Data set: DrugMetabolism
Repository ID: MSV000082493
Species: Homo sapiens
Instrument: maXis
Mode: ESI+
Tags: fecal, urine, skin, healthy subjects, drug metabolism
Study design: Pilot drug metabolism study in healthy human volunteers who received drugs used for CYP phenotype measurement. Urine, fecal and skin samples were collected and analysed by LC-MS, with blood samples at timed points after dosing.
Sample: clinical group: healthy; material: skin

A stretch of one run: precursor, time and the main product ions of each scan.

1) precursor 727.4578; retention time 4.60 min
725.9575 : 26
725.4522 : 50
724.9449 : 79
724.4265 : 43
291.2321 : 40
265.1639 : 27
247.2053 : 26
243.1502 : 29
221.1375 : 47
199.1260 : 20
177.1099 : 88
155.0963 : 24
133.0830 : 100
89.0549 : 46

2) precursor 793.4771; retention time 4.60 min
793.4731 : 100
791.4902 : 9
790.9816 : 10
790.4586 : 8
760.4753 : 2
291.2297 : 3
265.1676 : 2
247.2052 : 3
221.1371 : 3
199.1248 : 2
188.1008 : 2
177.1090 : 5
133.0827 : 6
89.0551 : 4

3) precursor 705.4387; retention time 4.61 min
702.9376 : 2
366.1395 : 20
365.1365 : 100
177.1110 : 2
133.0826 : 2

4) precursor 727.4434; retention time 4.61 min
727.4341 : 100
725.4559 : 6
724.9493 : 10
724.4265 : 3
291.2313 : 3
265.1632 : 2
247.2052 : 2
243.1512 : 2
221.1382 : 3
199.1248 : 3
177.1103 : 6
146.0899 : 2
133.0827 : 7
89.0552 : 3

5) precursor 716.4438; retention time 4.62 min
716.4444 : 56
713.9090 : 56
713.4069 : 58
355.2284 : 37
333.2161 : 35
291.2321 : 53
276.1549 : 45
247.2056 : 36
210.1151 : 39
188.1011 : 63
177.1104 : 94
166.0892 : 48
133.0835 : 100
89.0556 : 54

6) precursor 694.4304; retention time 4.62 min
694.4308 : 63
691.8995 : 37
691.3974 : 48
311.2027 : 34
291.2327 : 50
254.1414 : 40
232.1291 : 55
210.1144 : 50
188.1017 : 46
177.1115 : 67
166.0879 : 41
144.0763 : 35
133.0824 : 100
89.0544 : 64

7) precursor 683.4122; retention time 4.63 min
683.4088 : 100
681.4327 : 7
680.9295 : 10
680.4002 : 3
291.2326 : 3
265.1642 : 2
247.2049 : 1
243.1513 : 2
221.1377 : 4
199.1239 : 2
177.1107 : 6
155.0972 : 2
133.0828 : 6
89.0550 : 3

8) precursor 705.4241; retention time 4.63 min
705.4216 : 100
703.4420 : 6
702.9427 : 9
702.4088 : 2
366.1371 : 5
365.1364 : 22
291.2324 : 3
247.2057 : 2
243.1499 : 2
221.1383 : 2
199.1244 : 1
177.1095 : 4
133.0827 : 5
89.0551 : 2

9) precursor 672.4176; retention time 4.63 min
672.4189 : 57
669.8821 : 52
669.3867 : 83
451.2294 : 41
291.2328 : 40
254.1427 : 46
247.2043 : 50
232.1280 : 67
210.1144 : 42
188.1024 : 57
177.1104 : 56
166.0893 : 48
133.0838 : 100
89.0545 : 85

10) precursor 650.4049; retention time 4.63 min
650.4066 : 37
647.8669 : 40
647.3688 : 43
311.2027 : 30
291.2310 : 46
247.2051 : 28
232.1273 : 31
210.1165 : 46
188.1012 : 42
177.1113 : 65
166.0888 : 57
144.0743 : 50
133.0833 : 100
89.0546 : 75

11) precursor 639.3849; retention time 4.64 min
639.3824 : 100
637.4017 : 5
636.9025 : 7
636.3765 : 3
291.2315 : 2
265.1637 : 1
247.2052 : 2
243.1519 : 2
221.1375 : 3
199.1247 : 2
177.1102 : 4
155.0961 : 1
133.0832 : 5
89.0540 : 2

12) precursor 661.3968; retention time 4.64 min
661.3959 : 100
659.4171 : 6
658.9147 : 7
658.3870 : 4
650.4083 : 1
291.2341 : 2
243.1501 : 2
221.1395 : 3
210.1159 : 1
199.1220 : 1
177.1116 : 3
155.0957 : 1
133.0819 : 5
89.0552 : 3

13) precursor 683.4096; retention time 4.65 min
683.4084 : 100
681.4304 : 6
680.9287 : 6
680.3989 : 3
366.1385 : 2
365.1344 : 2
247.2084 : 1
221.1390 : 2
199.1238 : 3
177.1104 : 4
165.0900 : 2
133.0827 : 5
124.0773 : 2
89.0556 : 3

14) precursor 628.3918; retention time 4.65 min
628.3876 : 50
625.8588 : 53
625.3617 : 97
451.2308 : 38
291.2320 : 59
247.2056 : 50
232.1315 : 55
210.1148 : 66
177.1100 : 77
166.0890 : 70
144.0741 : 62
133.0833 : 87
89.0561 : 100
85.0956 : 41

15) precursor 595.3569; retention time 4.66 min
595.3562 : 100
593.3723 : 4
592.8732 : 4
592.3493 : 3
584.3653 : 1
291.2312 : 2
247.2071 : 1
221.1376 : 2
199.1248 : 2
177.1105 : 4
165.0893 : 1
155.0970 : 1
133.0829 : 5
89.0551 : 2

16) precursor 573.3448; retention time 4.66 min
573.3430 : 100
571.3455 : 1
571.0072 : 1
570.8513 : 2
570.6669 : 1
570.3336 : 3
291.2320 : 3
221.1392 : 1
199.1263 : 2
177.1098 : 4
165.0888 : 1
133.0828 : 4
121.0615 : 1
89.0550 : 2

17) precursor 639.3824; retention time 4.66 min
639.3823 : 100
637.4061 : 4
636.9009 : 4
636.4398 : 1
636.3725 : 3
291.2318 : 1
221.1373 : 1
199.1257 : 1
177.1100 : 4
155.0963 : 1
133.0834 : 4
121.0608 : 1
89.0550 : 3
87.0390 : 1

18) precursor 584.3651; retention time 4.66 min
582.3362 : 45
581.8394 : 34
581.3302 : 93
451.2287 : 32
291.2321 : 32
254.1401 : 25
210.1163 : 34
188.1032 : 37
177.1089 : 51
166.0897 : 26
144.0746 : 39
133.0824 : 100
89.0555 : 66
85.0967 : 32

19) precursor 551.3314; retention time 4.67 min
551.3306 : 100
549.3459 : 2
548.8333 : 3
548.3211 : 3
540.3366 : 2
247.2062 : 1
221.1390 : 2
177.1104 : 5
165.0903 : 2
155.0947 : 2
133.0833 : 6
121.0618 : 2
89.0546 : 3
85.0958 : 2

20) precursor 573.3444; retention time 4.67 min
573.3429 : 100
571.3370 : 3
571.0055 : 2
570.8582 : 3
570.6718 : 2
570.3399 : 2
562.3538 : 2
291.2323 : 2
221.1397 : 1
199.1260 : 2
177.1107 : 4
155.0966 : 2
133.0836 : 6
89.0548 : 2

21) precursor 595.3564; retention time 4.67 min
595.3564 : 100
593.3688 : 4
592.8754 : 4
592.4167 : 1
592.3431 : 2
584.8699 : 1
584.3635 : 1
291.2304 : 2
243.1515 : 3
221.1371 : 1
177.1100 : 4
155.0971 : 1
133.0821 : 6
89.0548 : 3

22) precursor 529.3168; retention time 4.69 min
529.3171 : 100
527.3133 : 6
526.9761 : 5
526.8309 : 3
526.6370 : 5
526.3091 : 3
247.2041 : 2
221.1342 : 2
199.1250 : 2
183.1717 : 2
177.1107 : 2
133.0843 : 5
89.0553 : 3
85.0961 : 2

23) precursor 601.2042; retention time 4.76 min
601.2040 : 100
599.3492 : 1
598.3879 : 2
583.4402 : 1
583.4156 : 1
479.1729 : 2
382.0969 : 1
381.0957 : 7
365.1367 : 1
233.0776 : 5
221.1389 : 1
177.1103 : 2
133.0828 : 1
89.0553 : 1

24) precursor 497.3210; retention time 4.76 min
497.3193 : 100
495.3867 : 3
495.3145 : 4
494.8086 : 2
494.3149 : 3
327.1990 : 3
221.1336 : 2
210.1157 : 2
199.1226 : 2
177.1102 : 6
142.0926 : 1
133.0826 : 9
89.0560 : 7
85.0972 : 1

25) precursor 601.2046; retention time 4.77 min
601.2037 : 100
599.4162 : 1
598.3902 : 1
597.3903 : 1
583.4454 : 1
480.1725 : 1
479.1688 : 2
382.1013 : 2
381.0954 : 5
365.1366 : 1
233.0785 : 2
221.1389 : 1
177.1078 : 1
133.0832 : 1

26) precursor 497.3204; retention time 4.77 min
497.3183 : 100
495.3800 : 2
495.3162 : 3
494.8157 : 2
494.3053 : 3
327.1992 : 2
221.1409 : 2
199.1243 : 2
177.1124 : 5
134.0853 : 2
133.0835 : 6
117.0868 : 1
89.0544 : 6
85.0942 : 3

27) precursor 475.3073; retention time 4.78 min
475.3062 : 61
473.3447 : 100
89.0553 : 4

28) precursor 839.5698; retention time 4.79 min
839.5701 : 100
837.5829 : 1
836.6182 : 1
835.6139 : 1

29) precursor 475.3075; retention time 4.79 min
475.3065 : 98
473.3460 : 100
472.8038 : 3
472.2999 : 3
177.1092 : 4
133.0812 : 3
89.0546 : 2

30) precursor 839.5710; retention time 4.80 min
839.5699 : 100
836.6173 : 1
835.6166 : 1
283.2609 : 1

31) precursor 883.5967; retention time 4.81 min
883.5957 : 100
880.6468 : 1
880.5374 : 1
879.6370 : 2

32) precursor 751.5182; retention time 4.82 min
751.5175 : 100
749.5020 : 1

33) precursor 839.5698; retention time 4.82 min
839.5696 : 100
837.5482 : 1
836.6167 : 1
835.6121 : 1

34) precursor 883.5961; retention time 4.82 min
883.5966 : 100
881.5798 : 1
879.6374 : 1

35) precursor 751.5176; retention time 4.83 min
751.5177 : 100
749.5070 : 1
749.4417 : 1

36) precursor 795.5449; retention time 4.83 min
795.5439 : 100
791.5904 : 1

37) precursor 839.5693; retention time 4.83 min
839.5689 : 100
837.5526 : 2
836.6150 : 1
835.6136 : 2

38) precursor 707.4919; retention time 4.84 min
707.4916 : 100

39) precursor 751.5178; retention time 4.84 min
751.5175 : 100

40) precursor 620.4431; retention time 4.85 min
620.4426 : 100
558.0181 : 2
540.0057 : 5
477.9893 : 2

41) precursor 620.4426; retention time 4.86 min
620.4428 : 100
540.0085 : 4

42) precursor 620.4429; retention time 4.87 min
620.4434 : 100
540.0049 : 3

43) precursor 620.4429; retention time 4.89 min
620.4426 : 100
540.0065 : 4

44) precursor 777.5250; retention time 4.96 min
447.2373 : 5
446.2365 : 23
445.2331 : 100
357.2911 : 2
356.2855 : 21
355.2834 : 99

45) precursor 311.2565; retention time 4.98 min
311.2544 : 100
309.2563 : 2
284.7120 : 2
276.6926 : 3
268.2951 : 2
257.1060 : 2
240.1130 : 2
207.0129 : 2
149.0654 : 2
141.0875 : 2
119.9545 : 2
111.1089 : 2
111.0759 : 3
81.0685 : 2

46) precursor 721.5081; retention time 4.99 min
721.5081 : 100
719.4958 : 1
719.4434 : 2
718.5598 : 1
718.4374 : 1
717.4658 : 1
692.3934 : 1
509.2923 : 1
338.1022 : 1
337.0990 : 2
241.2082 : 1
199.1205 : 1
177.1123 : 1
134.0857 : 1

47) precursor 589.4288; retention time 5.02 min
589.4291 : 100
587.3948 : 1
587.3527 : 1
410.3533 : 1
409.3519 : 1
337.1097 : 1

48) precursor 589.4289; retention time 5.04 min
589.4291 : 100
587.4078 : 1
587.3482 : 1
427.3560 : 1
413.3790 : 2
410.3573 : 1
409.3465 : 3
395.3635 : 1
133.0844 : 1

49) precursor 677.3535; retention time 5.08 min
677.3513 : 100
675.4484 : 5
674.4269 : 2
557.4086 : 2
366.1412 : 8
365.1364 : 27
338.1057 : 3
337.1028 : 17
311.2984 : 2
177.1053 : 3
146.0927 : 2
102.0613 : 2
89.0553 : 3
80.0509 : 3

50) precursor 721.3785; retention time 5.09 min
721.3774 : 100
719.7678 : 3
719.4535 : 6
717.4713 : 2
620.4533 : 2
602.4404 : 2
601.4301 : 6
423.2028 : 2
407.2818 : 4
407.1908 : 3
366.1337 : 2
365.1501 : 2
365.1190 : 2
337.1033 : 4

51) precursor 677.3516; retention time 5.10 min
677.3510 : 100
675.4670 : 7
675.4061 : 8
392.2471 : 4
366.1355 : 20
365.1344 : 87
339.1038 : 5
338.1092 : 10
337.1060 : 50
311.2972 : 6
254.1504 : 4
243.1019 : 5
146.0903 : 7
133.0843 : 18

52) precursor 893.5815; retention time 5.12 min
893.5731 : 100
891.6025 : 8
891.0443 : 8
890.8538 : 8
890.6970 : 15
890.5280 : 17
890.1966 : 12
890.0287 : 14
889.8701 : 13
889.6604 : 7
846.7275 : 6
835.0817 : 6
796.5555 : 7
451.2726 : 10

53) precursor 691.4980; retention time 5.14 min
691.4961 : 100
689.4889 : 5
689.4246 : 3
689.0001 : 3
688.5515 : 2
688.4731 : 2
688.4183 : 3
451.2655 : 12
366.2102 : 2
365.1310 : 2
355.2957 : 3
295.2325 : 2
239.0876 : 2
133.0826 : 3

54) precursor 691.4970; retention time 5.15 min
691.4965 : 100
689.9294 : 6
689.4730 : 8
689.4366 : 7
689.3907 : 3
688.5483 : 3
512.4382 : 4
365.1365 : 3
338.1114 : 3
337.0972 : 3
311.2894 : 3
177.1098 : 3
168.1046 : 3
133.0799 : 4

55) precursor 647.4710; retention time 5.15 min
647.4690 : 100
645.6253 : 2
645.5215 : 3
645.3973 : 6
644.9025 : 2
644.4312 : 5
395.3632 : 3
338.1086 : 5
337.1055 : 34
273.9666 : 2
210.7739 : 2
199.1258 : 4
133.0792 : 3
89.0552 : 2

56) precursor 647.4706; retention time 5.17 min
647.4711 : 100
645.4338 : 7
645.3964 : 4
644.4208 : 2
508.3374 : 2
439.3541 : 2
361.2373 : 2
338.1087 : 4
337.1055 : 27
325.1654 : 2
188.1037 : 3
133.0833 : 3
102.0605 : 2
89.0566 : 3

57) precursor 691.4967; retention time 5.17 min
691.4929 : 100
689.4565 : 5
689.4253 : 6
688.2679 : 5
671.5385 : 4
631.4117 : 4
365.1389 : 6
311.2885 : 5
281.2470 : 4
177.1110 : 10
146.0908 : 7
133.0834 : 17
124.0757 : 13
89.0528 : 6

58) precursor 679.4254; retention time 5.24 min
679.4243 : 100
677.4777 : 36
677.3759 : 5
677.2407 : 6
366.1403 : 10
365.1350 : 56
338.1083 : 8
337.1031 : 24
284.2650 : 4
283.2642 : 15
250.1008 : 3
232.1271 : 3
177.1096 : 8
133.0838 : 11

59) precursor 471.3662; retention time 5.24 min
471.3662 : 100
469.3499 : 2
469.2982 : 3
455.3510 : 8
438.3438 : 6
437.3411 : 5
411.3596 : 2
245.2361 : 4
213.0043 : 3
195.1210 : 2
189.1239 : 2
185.0027 : 2
157.0129 : 2
139.0701 : 2

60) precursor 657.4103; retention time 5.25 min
657.4119 : 100
655.4296 : 11
654.4116 : 2
629.5349 : 2
455.3341 : 2
337.1072 : 4
304.8987 : 2
284.2636 : 3
283.2609 : 13
221.1463 : 3
177.1091 : 7
133.0839 : 8
113.1301 : 3
89.0529 : 4
